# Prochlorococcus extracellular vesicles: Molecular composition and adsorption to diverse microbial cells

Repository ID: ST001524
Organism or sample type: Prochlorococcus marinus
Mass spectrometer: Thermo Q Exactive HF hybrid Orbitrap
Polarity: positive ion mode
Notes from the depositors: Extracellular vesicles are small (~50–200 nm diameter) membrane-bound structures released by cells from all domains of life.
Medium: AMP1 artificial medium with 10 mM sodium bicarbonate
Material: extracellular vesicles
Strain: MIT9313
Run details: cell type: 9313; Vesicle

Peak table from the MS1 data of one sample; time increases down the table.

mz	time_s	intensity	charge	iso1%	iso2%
205.108	1179	4.9e4	-	-	-
339.345	1179	4.5e4	-	-	-
123.007	1179	4.1e4	-	-	-
193.065	1180	5.0e4	-	-	-
183.088	1180	4.3e4	-	-	-
155.118	1184	4.6e4	-	-	-
258.977	1184	4.4e4	-	-	-
363.946	1186	5.2e4	-	-	-
165.030	1186	4.2e4	-	-	-
276.975	1187	3.1e5	-	-	-
360.913	1187	9.3e4	-	-	-
142.119	1187	5.0e4	-	-	-
124.004	1187	4.0e4	-	-	-
469.924	1188	5.2e4	-	-	-
163.123	1189	6.1e4	-	-	-
476.888	1189	5.1e4	-	-	-
483.926	1189	5.0e4	-	-	-
364.943	1191	4.4e4	-	-	-
167.047	1192	7.7e4	-	-	-
180.113	1192	4.2e4	-	-	-
197.103	1193	4.2e4	-	-	-
364.954	1194	7.4e4	-	-	-
588.869	1195	4.5e4	-	-	-
484.900	1195	3.9e4	-	-	-
89.035	1196	4.0e4	-	-	-
104.090	1197	4.5e4	-	-	-
306.984	1197	3.9e4	-	-	-
193.065	1198	4.3e4	-	-	-
86.084	1199	4.0e4	-	-	-
313.143	1200	4.6e4	-	-	-
416.882	1200	4.2e4	-	-	-
157.170	1200	3.9e4	-	-	-
146.118	1201	4.3e4	-	-	-
241.155	1203	5.0e4	-	-	-
144.102	1204	4.4e4	-	-	-
164.930	1207	4.1e4	-	-	-
142.123	1208	4.1e4	-	-	-
202.180	1209	4.3e4	-	-	-
588.869	1209	4.2e4	-	-	-
624.845	1210	4.0e4	-	-	-
157.028	1213	1.6e5	-	-	-
169.072	1213	4.0e4	-	-	-
203.970	1214	3.9e4	-	-	-
153.102	1217	4.9e4	-	-	-
550.808	1217	4.3e4	-	-	-
146.118	1219	3.9e4	-	-	-
406.935	1220	7.1e4	-	-	-
128.118	1222	1.7e5	-	-	-
556.852	1224	6.7e4	-	-	-
356.941	1225	1.1e5	-	-	-
149.071	1226	3.9e4	-	-	-
558.810	1228	4.2e4	-	-	-
249.185	1231	4.4e4	-	-	-
454.929	1231	3.9e4	-	-	-
400.931	1234	1.3e5	-	-	-
542.875	1236	4.3e4	-	-	-
470.922	1236	3.9e4	-	-	-
313.143	1238	4.7e4	-	-	-
520.877	1238	4.5e4	-	-	-
118.061	1238	4.2e4	-	-	-
111.079	1242	4.1e4	-	-	-
141.014	1242	4.0e4	-	-	-
124.004	1242	3.9e4	-	-	-
86.084	1244	5.0e4	-	-	-
135.077	1244	4.1e4	-	-	-
342.960	1245	6.6e4	-	-	-
102.055	1245	4.2e4	-	-	-
443.913	1247	5.3e4	-	-	-
619.808	1250	7.6e4	-	-	-
562.858	1250	6.8e4	-	-	-
246.038	1250	4.2e4	-	-	-
442.912	1251	1.7e5	-	-	-
540.876	1251	1.1e5	-	-	-
94.547	1251	1.0e5	-	-	-
202.180	1251	4.2e4	-	-	-
101.108	1252	4.0e4	-	-	-
542.875	1253	4.7e4	-	-	-
165.077	1254	7.4e4	-	-	-
444.910	1254	5.6e4	-	-	-
83.015	1254	4.4e4	-	-	-
139.050	1254	4.0e4	-	-	-
356.279	1255	4.0e4	-	-	-
613.804	1258	5.0e4	-	-	-
140.107	1258	3.9e4	-	-	-
126.077	1260	7.1e4	-	-	-
436.908	1261	1.8e5	-	-	-
153.066	1261	4.7e4	-	-	-
261.014	1261	4.7e4	-	-	-
135.077	1261	4.2e4	-	-	-
364.943	1261	4.0e4	-	-	-
534.830	1263	2.0e5	-	-	-
684.202	1263	4.0e4	-	-	-
164.093	1264	8.9e4	-	-	-
538.164	1264	4.2e4	-	-	-
160.133	1265	4.5e4	-	-	-
599.825	1266	6.0e4	-	-	-
102.055	1266	5.3e4	-	-	-
415.885	1268	7.5e4	-	-	-
259.957	1269	1.1e5	-	-	-
541.877	1269	4.9e4	-	-	-
153.102	1271	5.2e4	-	-	-
752.754	1271	4.9e4	-	-	-
142.123	1271	4.2e4	-	-	-
112.062	1272	6.8e4	-	-	-
124.076	1272	4.2e4	-	-	-
123.055	1273	1.0e5	-	-	-
112.076	1273	7.4e4	-	-	-
356.279	1274	4.6e4	-	-	-
141.000	1274	3.9e4	-	-	-
100.051	1275	4.2e5	-	-	-
231.116	1275	2.2e5	-	-	-
359.139	1275	4.1e4	-	-	-
215.093	1276	1.8e5	-	-	-
175.098	1276	1.3e5	-	-	-
168.077	1276	1.2e5	-	-	-
212.074	1276	5.7e4	-	-	-
299.949	1276	4.1e4	-	-	-
85.051	1277	1.1e5	-	-	-
216.085	1277	8.3e4	-	-	-
157.108	1277	3.9e4	-	-	-
88.051	1277	2.4e5	-	-	-
87.067	1277	8.7e4	-	-	-
796.710	1277	4.6e4	-	-	-
111.056	1278	4.5e5	-	-	-
118.065	1279	3.5e5	-	-	-
112.051	1279	2.7e5	-	-	-
158.027	1279	5.5e4	-	-	-
113.046	1279	4.4e4	-	-	-
180.159	1280	7.5e4	-	-	-
188.093	1280	5.3e4	-	-	-
95.050	1280	4.5e4	-	-	-
556.811	1281	1.6e5	-	-	-
149.023	1281	8.6e4	-	-	-
124.051	1281	7.2e4	-	-	-
316.907	1281	6.5e4	-	-	-
558.811	1281	4.8e4	-	-	-
279.159	1281	4.1e4	-	-	-
96.045	1282	1.7e5	-	-	-
97.040	1282	1.4e5	-	-	-
154.061	1282	7.3e4	-	-	-
189.113	1282	5.6e4	-	-	-
180.113	1282	4.4e4	-	-	-
137.090	1282	4.1e4	-	-	-
142.061	1283	4.1e5	-	-	-
111.067	1283	3.5e5	-	-	-
153.077	1283	2.2e5	-	-	-
135.067	1283	1.5e5	-	-	-
176.093	1284	3.6e5	-	-	-
98.061	1284	9.5e4	-	-	-
479.878	1284	9.5e4	-	-	-
173.082	1284	7.5e4	-	-	-
232.119	1284	4.8e4	-	-	-
197.103	1284	4.7e4	-	-	-
172.153	1284	4.2e4	-	-	-
149.082	1285	2.9e5	-	-	-
422.927	1285	1.5e5	-	-	-
115.051	1285	1.4e5	-	-	-
535.832	1285	6.1e4	-	-	-
89.035	1285	4.8e4	-	-	-
139.050	1285	4.2e4	-	-	-
167.082	1285	4.0e4	-	-	-
506.899	1285	3.9e4	-	-	-
123.067	1286	4.3e5	-	-	-
421.931	1286	1.6e5	-	-	-
91.051	1286	1.1e5	-	-	-
597.827	1286	1.0e5	-	-	-
249.185	1286	4.6e4	-	-	-
159.067	1286	4.2e4	-	-	-
87.056	1287	4.9e5	-	-	-
137.082	1287	4.7e5	-	-	-
87.092	1287	4.2e5	-	-	-
128.118	1287	3.5e5	-	-	-
120.056	1287	9.4e4	-	-	-
210.058	1287	4.7e4	-	-	-
118.061	1287	4.7e4	-	-	-
277.976	1287	4.2e4	-	-	-
278.972	1288	4.2e4	-	-	-
177.958	1288	4.1e4	-	-	-
129.077	1289	2.7e5	-	-	-
126.078	1289	8.4e4	-	-	-
180.061	1289	7.7e4	-	-	-
414.884	1290	5.7e5	-	-	-
379.916	1290	4.5e5	1	17	-
477.880	1290	3.2e5	-	-	-
499.863	1290	2.2e5	-	-	-
373.911	1290	2.1e5	-	-	-
358.935	1290	1.5e5	-	-	-
359.931	1290	1.3e5	-	-	-
493.858	1290	1.3e5	-	-	-
416.881	1290	8.8e4	-	-	-
150.066	1290	8.5e4	-	-	-
774.731	1290	6.1e4	-	-	-
598.827	1290	5.1e4	-	-	-
399.890	1290	4.9e4	-	-	-
356.279	1290	4.2e4	-	-	-
212.164	1290	4.1e4	-	-	-
228.069	1291	8.8e4	-	-	-
430.862	1291	7.9e4	-	-	-
198.185	1291	6.5e4	-	-	-
194.085	1291	5.0e4	-	-	-
328.978	1291	4.0e4	-	-	-
436.867	1292	2.5e5	-	-	-
116.071	1292	8.8e4	-	-	-
478.882	1292	1.0e5	-	-	-
236.995	1292	5.5e4	-	-	-
144.102	1293	4.5e4	-	-	-
144.077	1295	2.9e5	-	-	-
115.095	1295	7.2e4	-	-	-
113.060	1295	5.8e4	-	-	-
107.061	1295	4.6e4	-	-	-
86.061	1296	2.0e5	-	-	-
111.079	1296	4.4e4	-	-	-
177.077	1297	5.7e4	-	-	-
437.867	1297	4.3e4	-	-	-
536.829	1298	7.3e4	-	-	-
90.055	1298	7.0e4	-	-	-
183.088	1298	4.8e4	-	-	-
557.813	1298	4.4e4	-	-	-
127.070	1298	4.4e4	-	-	-
154.990	1299	1.3e5	-	-	-
196.017	1299	9.8e4	-	-	-
275.935	1299	7.7e4	-	-	-
420.332	1299	5.9e4	-	-	-
241.155	1299	4.4e4	-	-	-
654.783	1300	5.7e4	-	-	-
129.070	1300	5.7e4	-	-	-
635.785	1300	4.8e4	-	-	-
245.186	1300	4.2e4	-	-	-
316.961	1301	3.1e5	-	-	-
501.861	1301	7.1e4	-	-	-
520.877	1301	3.9e4	-	-	-
550.807	1302	6.1e4	-	-	-
282.973	1303	5.6e4	-	-	-
240.022	1303	4.3e4	-	-	-
177.096	1303	4.1e4	-	-	-
163.133	1304	2.2e5	-	-	-
168.062	1304	4.0e4	-	-	-
150.051	1305	9.5e4	-	-	-
222.018	1306	5.2e4	-	-	-
692.741	1306	4.6e4	-	-	-
95.050	1306	4.0e4	-	-	-
123.075	1307	9.6e4	-	-	-
500.864	1307	6.7e4	-	-	-
172.072	1307	4.8e4	-	-	-
572.789	1308	7.2e4	-	-	-
318.994	1308	5.2e4	-	-	-
594.770	1308	4.4e4	-	-	-
111.079	1308	4.1e4	-	-	-
452.843	1308	9.1e4	-	-	-
458.889	1308	8.4e4	-	-	-
812.686	1308	4.2e4	-	-	-
177.958	1309	4.0e4	-	-	-
101.035	1310	9.9e4	-	-	-
171.088	1310	5.0e4	-	-	-
117.070	1311	5.6e4	-	-	-
395.892	1312	1.3e5	-	-	-
515.840	1312	1.1e5	-	-	-
281.938	1312	1.0e5	-	-	-
102.092	1312	7.7e4	-	-	-
193.065	1312	4.5e4	-	-	-
217.946	1312	4.3e4	-	-	-
578.794	1313	5.8e4	-	-	-
381.913	1314	7.0e4	-	-	-
676.766	1315	6.3e4	-	-	-
417.873	1315	6.0e4	-	-	-
323.967	1315	5.9e4	-	-	-
298.957	1315	4.6e4	-	-	-
239.928	1315	4.5e4	-	-	-
474.823	1317	8.3e4	-	-	-
102.075	1318	5.7e4	-	-	-
132.077	1318	5.1e4	-	-	-
113.046	1318	4.1e4	-	-	-
156.113	1318	4.0e4	-	-	-
464.894	1319	6.8e4	-	-	-
322.965	1320	3.5e5	-	-	-
297.916	1320	1.2e5	-	-	-
496.805	1320	6.5e4	-	-	-
299.949	1320	4.4e4	-	-	-
95.050	1320	4.1e4	-	-	-
237.987	1321	4.7e4	-	-	-
698.752	1321	4.4e4	-	-	-
537.820	1321	4.3e4	-	-	-
86.072	1322	4.3e5	-	-	-
104.082	1324	1.1e5	-	-	-
521.845	1324	7.9e4	-	-	-
714.725	1324	4.0e4	-	-	-
144.102	1324	3.9e4	-	-	-
134.071	1324	2.2e5	1	17	-
401.898	1324	2.0e5	1	25	-
458.848	1324	1.9e5	-	-	-
130.061	1324	1.4e5	-	-	-
480.829	1324	1.3e5	-	-	-
384.927	1324	7.8e4	-	-	-
543.826	1324	5.6e4	-	-	-
400.904	1324	5.0e4	-	-	-
319.897	1325	8.8e4	-	-	-
398.828	1325	5.2e4	-	-	-
278.881	1326	1.1e5	-	-	-
137.980	1326	5.8e4	-	-	-
163.123	1326	4.2e4	-	-	-
324.963	1327	5.5e4	-	-	-
486.876	1329	4.6e4	-	-	-
128.118	1330	2.2e5	-	-	-
104.090	1330	5.8e4	-	-	-
420.810	1330	4.5e4	-	-	-
86.080	1330	4.0e4	-	-	-
238.894	1331	6.1e4	-	-	-
428.917	1331	5.2e4	-	-	-
303.921	1332	3.6e5	1	19	-
382.853	1332	1.1e5	-	-	-
260.876	1332	5.3e4	-	-	-
502.809	1333	7.8e4	-	-	-
383.894	1334	1.1e5	1	28	-
360.884	1334	1.0e5	-	-	-
340.843	1334	5.8e4	-	-	-
399.870	1334	5.2e4	-	-	-
196.108	1334	3.9e4	-	-	-
158.922	1335	1.5e5	-	-	-
600.788	1335	4.8e4	-	-	-
135.077	1336	4.8e4	-	-	-
244.997	1337	1.2e5	-	-	-
115.059	1337	5.6e4	-	-	-
188.093	1337	3.9e4	-	-	-
84.045	1339	5.6e4	-	-	-
202.918	1339	5.2e4	-	-	-
180.904	1340	1.6e5	-	-	-
127.098	1340	7.4e4	-	-	-
300.863	1340	5.2e4	-	-	-
280.911	1340	4.0e4	-	-	-
222.024	1341	5.8e4	-	-	-
305.918	1341	5.5e4	-	-	-
133.076	1342	5.6e4	-	-	-
382.866	1343	1.9e5	-	-	-
341.880	1343	6.3e4	-	-	-
502.826	1343	6.0e4	-	-	-
385.891	1344	4.1e4	-	-	-
325.903	1345	2.1e5	1	18	-
162.929	1347	4.7e4	-	-	-
115.060	1347	3.9e4	-	-	-
202.973	1348	5.8e4	-	-	-
380.836	1348	4.8e4	-	-	-
205.108	1348	4.6e4	-	-	-
165.071	1350	3.7e5	-	-	-
217.950	1351	2.4e5	-	-	-
404.834	1351	1.4e5	-	-	-
244.000	1351	1.1e5	-	-	-
321.938	1351	5.7e4	-	-	-
322.845	1351	3.9e4	-	-	-
262.995	1353	4.1e4	-	-	-
201.973	1354	3.9e5	-	-	-
426.816	1354	1.1e5	-	-	-
302.887	1354	8.8e4	-	-	-
524.793	1354	7.2e4	-	-	-
205.011	1354	3.9e4	-	-	-
194.085	1355	4.6e4	-	-	-
484.808	1355	4.5e4	-	-	-
240.998	1357	3.9e4	-	-	-
156.138	1358	8.3e4	-	-	-
466.811	1358	4.8e4	-	-	-
281.946	1359	1.1e5	-	-	-
104.090	1359	5.8e4	-	-	-
240.925	1360	1.4e5	-	-	-
444.834	1361	5.0e4	-	-	-
196.108	1361	3.9e4	-	-	-
237.001	1362	7.4e4	-	-	-
506.789	1362	4.0e4	-	-	-
324.869	1363	2.5e5	-	-	-
221.023	1363	2.0e5	-	-	-
364.861	1363	1.7e5	-	-	-
404.849	1363	1.0e5	-	-	-
191.093	1363	7.0e4	-	-	-
546.776	1363	6.7e4	-	-	-
488.792	1363	5.1e4	-	-	-
448.798	1363	4.4e4	-	-	-
203.970	1364	6.5e4	-	-	-
386.843	1365	1.3e5	-	-	-
113.108	1365	1.1e5	-	-	-
101.108	1365	5.4e4	-	-	-
92.071	1365	3.9e4	-	-	-
426.831	1366	5.9e4	-	-	-
223.021	1366	5.9e4	-	-	-
408.825	1366	5.4e4	-	-	-
267.976	1366	5.0e4	-	-	-
518.787	1366	4.5e4	-	-	-
219.989	1367	2.2e5	-	-	-
258.977	1367	1.1e5	-	-	-
195.974	1367	6.6e4	-	-	-
452.815	1367	5.0e4	-	-	-
187.098	1367	4.9e4	-	-	-
128.071	1368	6.5e4	-	-	-
142.123	1368	4.2e4	-	-	-
179.010	1369	2.6e5	-	-	-
102.034	1369	1.0e5	-	-	-
588.773	1369	9.0e4	-	-	-
139.061	1369	8.9e4	-	-	-
220.896	1369	8.1e4	-	-	-
96.958	1369	7.6e4	-	-	-
260.912	1369	7.0e4	-	-	-
221.987	1369	6.8e4	-	-	-
180.113	1369	4.4e4	-	-	-
